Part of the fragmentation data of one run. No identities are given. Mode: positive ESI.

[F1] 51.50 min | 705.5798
184.073 999
185.077 261
186.078 112

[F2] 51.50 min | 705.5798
184.011 999
185.015 238
186.010 91
687.613 125

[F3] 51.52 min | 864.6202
183.955 168
502.466 654
540.589 93
568.460 60
584.385 227
599.597 83
653.736 77
679.620 999
804.632 648
805.596 188
806.706 322
832.709 41
846.686 91

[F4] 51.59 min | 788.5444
183.987 180
603.649 999
647.618 278
728.596 40

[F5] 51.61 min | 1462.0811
706.711 944
707.703 729
720.735 130
721.697 112
756.719 999
757.710 938
770.759 147
771.736 154
890.820 41
939.808 50
940.823 50
1404.227 82

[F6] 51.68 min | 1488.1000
706.677 755
720.689 112
782.688 999
796.720 137
889.750 44
965.724 58
1429.174 48

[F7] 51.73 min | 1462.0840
706.626 817
720.651 119
756.624 999
770.672 124
889.685 41
939.692 53
1403.120 51

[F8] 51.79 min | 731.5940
183.979 999
184.984 279
185.963 82
671.571 58
672.575 109
713.723 159

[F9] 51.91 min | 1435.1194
706.680 786
720.815 91
728.818 60
729.768 648
889.704 999

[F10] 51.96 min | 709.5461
184.008 999
184.997 349
185.991 224

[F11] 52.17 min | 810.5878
125.000 43
184.073 999
185.077 215
186.078 110

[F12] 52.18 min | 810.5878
184.052 999
185.014 275
186.011 117

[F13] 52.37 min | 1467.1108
732.715 422
733.723 999
734.715 907
735.707 362
746.687 54
747.732 133
748.728 135
749.793 47
917.870 46
1408.220 59

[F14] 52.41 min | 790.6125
184.040 999
526.430 117
605.675 44
649.638 564
732.682 55

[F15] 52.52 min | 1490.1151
706.751 74
707.745 74
732.695 860
746.726 122
758.714 999
772.714 132
782.759 67
783.729 119
784.726 73
915.726 51
941.744 61
966.819 42
967.821 43
1431.230 53

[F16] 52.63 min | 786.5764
125.000 42
184.073 999
185.077 363
186.078 362
187.081 79

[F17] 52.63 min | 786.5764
184.029 999
185.022 410
186.037 376
187.084 86
645.613 145
727.576 100
743.607 92

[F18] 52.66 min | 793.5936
184.015 999
185.015 122
186.035 43
478.400 81
526.460 315
527.462 135
751.662 50
762.698 241

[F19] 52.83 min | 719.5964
184.031 999
185.023 230
186.018 80
700.799 60
701.753 110

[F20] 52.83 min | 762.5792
125.000 84
184.073 999
185.077 400
186.078 392
187.081 81

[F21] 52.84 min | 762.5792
184.027 999
185.032 471
186.041 449
187.036 85

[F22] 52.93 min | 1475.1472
717.708 575
758.707 889
772.721 95
941.732 999

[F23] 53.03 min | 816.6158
183.962 416
629.614 86
630.692 171
631.674 999
675.684 582
718.578 448
758.734 155
798.749 45

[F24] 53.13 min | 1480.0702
720.684 610
721.684 971
722.681 427
734.714 108
735.751 109
736.692 60
758.725 640
759.716 999
760.699 477
772.728 97
773.785 182
774.758 65
904.770 65
942.768 68
1421.241 107

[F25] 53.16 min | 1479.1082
720.726 999
721.740 683
734.714 118
735.759 100
758.750 908
759.751 853
772.768 126
773.853 154
903.903 58
904.826 44
941.791 64
942.967 51
1420.083 95

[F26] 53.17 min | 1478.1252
720.670 953
734.715 136
758.733 999
772.709 164
903.733 49
941.722 72
1419.225 65

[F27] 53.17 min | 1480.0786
125.000 61
184.073 999
185.077 202
186.078 109
673.028 44

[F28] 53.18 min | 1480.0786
308.315 64
720.941 368
721.800 765
722.785 864
723.946 662
724.781 99
736.069 60
736.871 273
737.764 61
758.941 323
759.944 569
760.952 999
761.886 532
762.812 470
773.940 139
774.861 85
775.938 75
845.802 68
847.350 55
864.766 74
882.913 140
883.823 101
884.769 55
906.749 99
907.911 261
942.908 73
1200.972 96
1423.369 183

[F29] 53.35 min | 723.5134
184.037 275
185.019 85
186.065 49
359.345 298
360.341 223
364.351 999
365.349 577
704.684 89
705.686 226

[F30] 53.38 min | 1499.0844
690.702 889
691.682 575
704.736 104
705.796 90
720.785 63
740.697 598
741.721 436
754.847 86
755.869 66
758.745 538
759.789 488
766.699 46
772.696 75
773.754 98
778.593 40
782.707 76
808.100 66
808.798 882
809.675 999
822.841 157
823.824 167
873.620 47
874.699 60
965.904 45
991.745 104
992.790 121
1439.390 49
1440.110 184

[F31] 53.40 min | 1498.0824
690.577 684
704.779 83
740.648 405
754.739 55
758.661 485
772.665 80
808.658 999
822.776 119
991.894 58
1439.215 80

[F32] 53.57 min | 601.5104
269.228 43
270.232 54
313.338 666
314.297 999
315.305 450

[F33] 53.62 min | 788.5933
125.000 40
184.073 999
185.077 369
186.078 361
187.081 69

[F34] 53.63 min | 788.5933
184.007 999
184.995 367
185.993 286
186.997 54

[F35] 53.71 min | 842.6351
184.040 148
572.579 75
655.808 91
656.805 193
657.793 999
784.803 122

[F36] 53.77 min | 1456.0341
313.340 78
575.661 916
576.656 559
599.645 870
600.664 601
715.943 104
716.702 498
717.700 295
740.659 999
741.656 560

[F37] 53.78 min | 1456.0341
313.309 75
575.648 951
599.660 999
715.954 96
716.687 613
739.771 85
740.665 983

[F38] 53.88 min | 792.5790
184.063 999
185.050 161
550.486 50
551.492 103
650.716 97
651.727 92

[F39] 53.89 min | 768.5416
146.982 142
184.073 999
185.077 80
340.293 47
563.505 71
585.485 95
627.526 212
709.480 44

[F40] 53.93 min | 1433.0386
575.671 999
576.663 755
716.639 747
717.689 530

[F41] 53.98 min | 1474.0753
690.689 577
691.710 584
704.717 117
705.714 87
758.776 44
784.143 69
784.759 895
785.730 999
798.913 121
799.836 106
873.704 43
967.849 54
968.852 121
1416.307 104

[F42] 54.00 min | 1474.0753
690.647 764
704.708 67
716.781 47
784.687 999
798.724 136
967.829 107

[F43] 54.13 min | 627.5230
269.235 59
270.215 59
339.371 701
340.337 999
341.324 422

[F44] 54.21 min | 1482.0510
576.715 109
601.630 241
625.694 136
626.716 103
627.807 134
692.680 629
693.650 747
694.752 510
717.755 182
742.648 149
767.688 113
768.695 339
790.823 344
791.709 999
792.790 374
793.862 134
806.755 94
876.865 206
877.917 107
882.747 126
883.689 108
885.564 109
908.784 254
909.866 116
973.900 131
975.791 134
1425.326 105
1466.059 150

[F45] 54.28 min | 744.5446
184.037 237
601.754 95
602.736 135
603.671 999

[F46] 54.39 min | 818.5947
184.036 999
185.027 239
186.046 84
550.508 41
551.482 109
552.492 72
759.798 48

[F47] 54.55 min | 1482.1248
716.731 794
730.722 114
766.740 999
780.735 117
899.739 55
949.790 67
1423.199 46

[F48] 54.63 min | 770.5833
184.010 999
184.993 487
185.997 420
186.999 81
527.438 45
528.429 99
529.409 95
629.608 104
647.693 55
727.612 590

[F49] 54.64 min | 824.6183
184.028 999
185.005 56
198.165 80
440.460 77
464.533 78
526.493 70
544.497 108
639.778 107
683.816 48
764.757 53
765.715 107
766.740 114
792.870 55
806.760 62

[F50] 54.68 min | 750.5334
267.336 56
364.310 772
365.336 999
366.307 545
385.345 195
386.355 463
387.347 290
390.404 77
732.701 414

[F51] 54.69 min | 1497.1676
731.704 657
766.697 963
780.685 92
949.696 999

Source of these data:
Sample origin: Papio anubis
Acquired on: LTQ Orbitrap Velos (Thermo Scientific)
Preparation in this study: Lipid extraction from fetal left ventricle tissue; nanoACQUITY UPLC HSS T3 reverse-phase column, positive ESI, LTQ Orbitrap Velos, m/z 200-2000.
Material: fetal cardiac tissue
Dataset: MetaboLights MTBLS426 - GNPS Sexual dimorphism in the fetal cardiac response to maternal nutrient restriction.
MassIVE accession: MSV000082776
